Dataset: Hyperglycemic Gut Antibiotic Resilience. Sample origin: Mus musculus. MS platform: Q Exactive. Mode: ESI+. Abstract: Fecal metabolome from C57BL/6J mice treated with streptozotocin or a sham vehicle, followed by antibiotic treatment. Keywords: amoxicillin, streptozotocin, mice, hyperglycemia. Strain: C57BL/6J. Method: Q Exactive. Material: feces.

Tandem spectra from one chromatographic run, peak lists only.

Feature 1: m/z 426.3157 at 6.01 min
[81.0688,9]
[105.0685,12]
[107.0841,11]
[119.0840,10]
[133.0994,9]
[145.0993,13]
[159.1147,12]
[213.1608,11]
[355.2579,100]
[373.2682,56]

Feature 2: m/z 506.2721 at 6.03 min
[81.0688,15]
[93.0686,15]
[95.0841,18]
[105.0685,16]
[107.0840,18]
[119.0840,16]
[145.0991,19]
[159.1146,14]
[355.2578,100]
[373.2679,74]

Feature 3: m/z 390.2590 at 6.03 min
[67.0534,5]
[79.0531,7]
[81.0687,7]
[85.0273,100]
[91.0530,10]
[93.0686,5]
[105.0685,4]
[131.0838,4]
[331.1857,5]
[390.2580,34]

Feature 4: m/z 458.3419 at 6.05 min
[60.0802,14]
[81.0687,8]
[85.0273,100]
[93.0688,5]
[95.0842,9]
[121.0996,6]
[149.0943,12]
[150.0976,5]
[315.2485,8]
[458.3416,78]

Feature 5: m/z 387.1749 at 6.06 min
[55.0538,2]
[72.0798,14]
[79.0532,4]
[81.0689,3]
[93.0686,2]
[95.0844,3]
[105.0685,100]
[121.0635,3]
[352.3153,9]
[369.3423,9]

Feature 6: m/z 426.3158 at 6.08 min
[81.0688,9]
[105.0682,10]
[107.0842,9]
[119.0839,11]
[145.0994,11]
[147.1151,8]
[159.1146,9]
[213.1606,12]
[355.2581,100]
[373.2682,53]

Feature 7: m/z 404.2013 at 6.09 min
[69.0326,15]
[83.0480,4]
[85.0273,4]
[91.0530,4]
[93.0687,19]
[105.0685,100]
[111.0425,3]
[121.0632,38]
[129.0529,5]
[147.0633,6]

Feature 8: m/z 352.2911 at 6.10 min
[80.0484,3]
[81.0436,100]
[83.0592,5]
[95.0591,27]
[107.0590,25]
[124.0853,51]
[125.0693,45]
[142.0956,33]
[334.2805,81]
[352.2907,94]

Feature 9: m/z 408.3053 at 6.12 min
[81.0688,12]
[93.0687,11]
[95.0842,12]
[105.0685,17]
[107.0840,12]
[119.0841,13]
[145.0995,12]
[159.1149,12]
[355.2580,100]
[373.2681,51]

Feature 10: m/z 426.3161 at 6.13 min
[81.0689,11]
[95.0843,11]
[105.0687,12]
[107.0842,12]
[119.0843,11]
[145.0996,11]
[159.1150,10]
[257.1616,41]
[355.2583,100]
[373.2687,60]

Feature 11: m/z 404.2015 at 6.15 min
[69.0327,14]
[83.0479,5]
[85.0274,4]
[91.0533,4]
[93.0687,19]
[105.0685,100]
[121.0633,36]
[129.0529,4]
[147.0632,6]
[267.1183,4]

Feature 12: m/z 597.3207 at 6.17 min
[120.0792,24]
[126.0204,15]
[172.1098,25]
[180.0995,9]
[200.1042,19]
[228.0988,100]
[273.1198,9]
[341.1810,65]
[369.1755,40]
[464.2766,19]

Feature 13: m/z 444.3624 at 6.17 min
[55.0536,3]
[57.0330,3]
[60.0802,13]
[69.0691,4]
[81.0689,4]
[85.0273,100]
[95.0843,4]
[144.1002,3]
[287.2225,3]
[388.1906,6]

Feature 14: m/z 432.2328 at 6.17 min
[69.0326,8]
[79.0532,5]
[81.0687,6]
[84.0796,4]
[91.0529,7]
[93.0687,13]
[105.0686,100]
[109.0999,5]
[121.0632,25]
[387.1757,5]

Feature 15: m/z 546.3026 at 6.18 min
[81.0687,10]
[95.0844,12]
[105.0687,9]
[107.0841,10]
[119.0841,10]
[121.0997,9]
[133.0996,9]
[159.1143,9]
[395.2892,38]
[413.2991,100]

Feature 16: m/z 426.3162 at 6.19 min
[81.0688,10]
[95.0843,13]
[105.0686,11]
[107.0842,11]
[119.0843,11]
[133.0994,9]
[159.1148,12]
[257.1613,11]
[355.2580,100]
[373.2682,54]

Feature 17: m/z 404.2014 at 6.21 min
[55.0537,6]
[57.0331,5]
[67.0535,5]
[69.0327,15]
[91.0532,5]
[93.0687,23]
[105.0686,100]
[121.0633,39]
[129.0529,5]
[147.0633,6]

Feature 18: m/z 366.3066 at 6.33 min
[80.0484,3]
[81.0437,100]
[83.0595,3]
[95.0592,28]
[107.0591,23]
[124.0854,51]
[125.0694,40]
[142.0958,30]
[348.2960,69]
[366.3064,84]

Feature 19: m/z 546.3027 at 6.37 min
[81.0688,8]
[95.0845,9]
[105.0682,8]
[107.0841,10]
[119.0839,9]
[145.0994,12]
[159.1149,11]
[395.2888,39]
[413.2992,100]
[466.3465,57]

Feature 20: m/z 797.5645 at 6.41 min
[145.0993,54]
[147.1148,50]
[309.2535,41]
[325.2478,63]
[355.2581,34]
[371.2524,67]
[373.2677,35]
[389.2628,100]
[390.2662,40]
[391.2784,95]

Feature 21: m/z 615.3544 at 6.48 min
[126.0204,30]
[162.0528,100]
[190.0473,19]
[208.0577,79]
[355.2577,20]
[462.2611,17]
[463.2637,13]
[464.2623,25]
[482.2735,13]
[500.2837,11]

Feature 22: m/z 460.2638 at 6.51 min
[69.0327,4]
[91.0531,4]
[105.0686,2]
[107.0842,14]
[119.0840,100]
[135.0786,20]
[149.0944,5]
[151.0734,3]
[281.1338,4]
[415.2047,7]

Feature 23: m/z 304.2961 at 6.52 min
[58.0646,31]
[91.0530,100]
[212.2344,26]
[304.2957,91]

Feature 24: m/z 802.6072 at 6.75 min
[81.0688,11]
[95.0843,10]
[107.0841,9]
[109.0998,7]
[121.0997,7]
[135.1151,9]
[339.2636,8]
[357.2737,100]
[375.2839,13]
[410.3205,11]

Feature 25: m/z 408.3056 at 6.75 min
[93.0688,14]
[107.0839,11]
[121.0996,11]
[145.0992,12]
[159.1147,11]
[213.1608,11]
[337.2480,40]
[355.2581,100]
[373.2685,48]
[408.3053,17]

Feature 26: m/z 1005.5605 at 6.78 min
[126.0203,100]
[209.1296,36]
[227.1402,27]
[319.2382,34]
[337.2479,61]
[462.2607,97]
[480.2718,49]
[498.2815,92]
[516.2927,51]
[533.3170,42]

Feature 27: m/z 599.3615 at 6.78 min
[81.0689,3]
[105.0686,2]
[107.0841,3]
[119.0841,3]
[145.0993,3]
[146.0582,100]
[159.1146,3]
[174.0527,26]
[192.0630,85]
[355.2580,29]

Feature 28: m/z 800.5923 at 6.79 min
[81.0689,15]
[107.0841,14]
[145.0993,28]
[309.2539,40]
[337.2478,17]
[355.2581,45]
[357.2736,22]
[373.2688,57]
[391.2791,100]
[408.3063,20]

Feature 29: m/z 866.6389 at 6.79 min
[81.0688,17]
[95.0843,21]
[107.0842,18]
[109.0997,18]
[119.0839,17]
[121.0996,18]
[149.0941,40]
[357.2734,100]
[375.2826,16]
[457.3247,93]

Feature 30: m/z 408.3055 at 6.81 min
[107.0841,12]
[119.0840,11]
[145.0993,10]
[159.1149,10]
[213.1608,10]
[319.2378,10]
[337.2477,37]
[355.2581,100]
[373.2683,57]
[408.3045,13]

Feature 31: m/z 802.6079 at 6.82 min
[81.0688,11]
[93.0687,8]
[95.0843,10]
[109.0998,9]
[121.0996,8]
[135.1150,9]
[339.2636,8]
[357.2737,100]
[375.2827,11]
[410.3203,13]

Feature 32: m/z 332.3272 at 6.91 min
[58.0646,35]
[91.0531,100]
[240.2652,23]
[332.3267,97]

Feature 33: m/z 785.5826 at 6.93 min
[81.0688,14]
[93.0686,8]
[95.0842,15]
[107.0842,12]
[109.0999,9]
[121.0996,10]
[135.1151,10]
[147.1148,8]
[339.2632,13]
[357.2737,100]

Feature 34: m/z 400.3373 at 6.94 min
[57.0329,2]
[57.0694,3]
[60.0802,12]
[71.0846,3]
[85.0273,100]
[133.0589,3]
[144.1001,3]
[341.2639,3]
[400.3369,47]

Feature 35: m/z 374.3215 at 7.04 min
[67.0535,55]
[79.0531,47]
[81.0688,72]
[107.0714,49]
[109.0995,50]
[120.0797,48]
[279.2274,63]
[310.2697,42]
[330.3115,100]
[356.2615,78]

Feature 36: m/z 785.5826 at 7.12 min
[81.0687,15]
[93.0687,8]
[95.0842,13]
[107.0840,12]
[109.0996,10]
[121.0996,8]
[133.0995,10]
[135.1150,10]
[339.2635,13]
[357.2737,100]

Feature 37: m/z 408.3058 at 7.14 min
[81.0688,16]
[93.0686,10]
[95.0844,13]
[105.0686,10]
[107.0839,11]
[145.0991,11]
[337.2472,27]
[355.2579,100]
[373.2682,49]
[408.3027,12]

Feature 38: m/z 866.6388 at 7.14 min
[81.0686,14]
[95.0842,17]
[107.0842,12]
[109.0999,13]
[119.0839,14]
[133.0997,13]
[149.0943,28]
[357.2738,57]
[375.2826,12]
[457.3247,100]

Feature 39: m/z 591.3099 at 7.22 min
[124.0741,10]
[180.0995,59]
[227.1154,4]
[273.1562,11]
[299.1351,29]
[301.1505,100]
[303.1658,31]
[466.2268,33]
[467.2309,10]
[591.3096,15]

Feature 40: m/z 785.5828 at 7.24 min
[81.0688,13]
[93.0686,9]
[95.0843,15]
[107.0840,12]
[109.0996,10]
[121.0997,10]
[135.1151,11]
[215.1776,9]
[339.2636,11]
[357.2736,100]

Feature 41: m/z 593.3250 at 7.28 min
[180.0995,55]
[241.1308,4]
[273.1566,12]
[301.1505,100]
[302.1538,5]
[305.1815,4]
[344.1669,7]
[467.2325,7]
[468.2387,4]
[593.3209,7]

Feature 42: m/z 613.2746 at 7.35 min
[126.0204,67]
[199.1459,14]
[209.1299,21]
[227.1400,19]
[319.2378,18]
[337.2478,34]
[462.2610,100]
[480.2715,55]
[498.2817,40]
[516.2922,16]

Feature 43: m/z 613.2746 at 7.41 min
[126.0204,73]
[199.1459,13]
[209.1301,22]
[227.1404,18]
[319.2377,20]
[337.2477,38]
[462.2610,100]
[480.2712,53]
[498.2809,41]
[516.2914,17]

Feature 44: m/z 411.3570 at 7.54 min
[69.0691,8]
[81.0688,11]
[93.0687,4]
[95.0843,10]
[109.0998,6]
[121.0995,4]
[135.0789,4]
[149.0942,100]
[189.1244,3]
[411.3600,3]

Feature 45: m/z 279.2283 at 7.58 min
[67.0535,17]
[81.0688,19]
[93.0687,7]
[95.0843,16]
[109.0998,7]
[149.0215,21]
[173.0492,12]
[201.0437,51]
[219.0540,100]
[279.2274,19]

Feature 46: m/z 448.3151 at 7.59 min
[67.0534,9]
[79.0532,15]
[81.0688,10]
[91.0530,16]
[93.0687,12]
[105.0685,100]
[117.0683,8]
[122.0948,29]
[129.0683,7]
[131.0840,9]

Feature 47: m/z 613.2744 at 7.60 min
[126.0203,74]
[157.0993,15]
[208.0612,15]
[209.1295,25]
[227.1397,16]
[319.2371,20]
[337.2474,36]
[462.2607,100]
[480.2708,50]
[498.2819,40]

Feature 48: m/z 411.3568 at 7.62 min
[67.0535,4]
[69.0691,7]
[81.0687,13]
[93.0687,5]
[95.0843,11]
[109.0996,5]
[121.0997,6]
[135.0784,4]
[149.0942,100]
[411.3607,4]

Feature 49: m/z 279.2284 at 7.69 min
[67.0535,15]
[81.0688,18]
[95.0480,6]
[95.0843,17]
[109.0997,7]
[149.0214,10]
[173.0494,13]
[201.0438,56]
[219.0540,100]
[279.2274,21]

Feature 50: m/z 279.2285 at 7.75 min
[67.0535,13]
[81.0689,13]
[95.0843,13]
[109.0998,6]
[149.0215,8]
[173.0493,14]
[201.0438,50]
[219.0540,100]
[261.2183,5]
[279.2279,16]

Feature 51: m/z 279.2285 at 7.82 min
[67.0534,15]
[81.0688,18]
[93.0687,7]
[95.0843,15]
[109.0997,8]
[149.0213,11]
[173.0493,13]
[201.0436,55]
[219.0540,100]
[279.2277,18]

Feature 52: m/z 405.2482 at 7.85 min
[173.0815,13]
[188.0914,18]
[188.1050,18]
[203.1148,40]
[332.1603,20]
[333.1553,27]
[349.1862,87]
[389.2169,18]
[390.2198,38]
[405.2479,100]

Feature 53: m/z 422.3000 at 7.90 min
[67.0535,11]
[79.0532,8]
[81.0689,9]
[91.0532,13]
[93.0688,15]
[95.0845,6]
[105.0686,9]
[121.0633,100]
[138.0896,15]
[422.3005,8]

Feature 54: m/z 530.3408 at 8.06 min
[57.0694,9]
[85.0637,12]
[91.0530,17]
[111.0791,7]
[127.0738,7]
[133.0995,100]
[149.0942,23]
[153.0890,7]
[171.0993,16]
[189.1097,22]

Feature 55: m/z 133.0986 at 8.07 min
[91.0531,100]
[104.0607,12]
[105.0686,22]
[133.0995,34]

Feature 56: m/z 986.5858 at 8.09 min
[57.0694,8]
[85.0637,9]
[91.0531,21]
[111.0791,9]
[133.0995,100]
[149.0943,23]
[171.0994,12]
[189.1098,17]
[337.1964,9]
[485.2834,16]

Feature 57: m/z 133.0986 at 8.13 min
[91.0531,100]
[104.0607,12]
[105.0686,21]
[133.0995,36]

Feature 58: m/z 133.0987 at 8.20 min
[79.0533,3]
[91.0530,100]
[104.0608,13]
[105.0685,26]
[133.0993,36]

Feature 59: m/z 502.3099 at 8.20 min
[57.0693,10]
[81.0688,8]
[85.0636,10]
[91.0530,20]
[111.0790,8]
[127.0737,7]
[133.0995,100]
[149.0942,27]
[171.0992,16]
[189.1096,14]

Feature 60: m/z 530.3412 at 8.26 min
[57.0694,9]
[85.0637,11]
[91.0531,16]
[111.0791,8]
[127.0738,8]
[133.0995,100]
[149.0943,22]
[153.0890,8]
[171.0992,14]
[189.1096,22]

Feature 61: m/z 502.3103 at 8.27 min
[57.0694,9]
[85.0637,11]
[91.0531,21]
[111.0791,9]
[127.0737,7]
[133.0995,100]
[149.0942,29]
[153.0890,7]
[171.0994,14]
[189.1098,16]

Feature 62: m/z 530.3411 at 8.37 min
[57.0694,9]
[85.0637,11]
[91.0531,17]
[111.0791,7]
[127.0737,6]
[133.0995,100]
[149.0943,22]
[153.0891,7]
[171.0994,16]
[189.1096,21]

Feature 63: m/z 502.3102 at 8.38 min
[57.0694,8]
[79.0532,8]
[85.0637,10]
[91.0531,19]
[111.0791,9]
[133.0995,100]
[149.0942,29]
[153.0891,7]
[171.0993,14]
[189.1096,14]

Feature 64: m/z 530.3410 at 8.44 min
[57.0694,10]
[85.0637,12]
[91.0531,22]
[111.0791,8]
[127.0737,8]
[133.0995,100]
[149.0942,24]
[153.0891,7]
[171.0994,16]
[189.1096,21]

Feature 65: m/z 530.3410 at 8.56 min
[57.0694,9]
[85.0636,11]
[91.0530,15]
[111.0790,7]
[133.0994,100]
[149.0942,23]
[153.0892,6]
[171.0994,14]
[189.1096,20]
[485.2835,7]

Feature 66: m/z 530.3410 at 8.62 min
[57.0694,8]
[85.0637,10]
[91.0531,15]
[111.0790,7]
[127.0736,6]
[133.0995,100]
[149.0942,23]
[153.0890,6]
[171.0994,16]
[189.1096,20]

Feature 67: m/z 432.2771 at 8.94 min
[150.0674,14]
[151.0752,51]
[186.0785,5]
[191.1065,11]
[201.1141,9]
[202.1225,13]
[373.1903,6]
[387.2058,7]
[414.3484,44]
[417.2527,100]

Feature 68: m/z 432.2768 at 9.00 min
[150.0676,8]
[151.0751,30]
[186.0778,5]
[191.1063,5]
[201.1144,9]
[202.1227,10]
[373.1903,5]
[387.2065,7]
[414.3483,34]
[417.2526,100]

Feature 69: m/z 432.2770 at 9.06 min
[105.0700,16]
[150.0674,7]
[151.0752,28]
[191.1063,6]
[201.1141,9]
[202.1223,11]
[373.1898,5]
[387.2064,6]
[414.3478,32]
[417.2527,100]
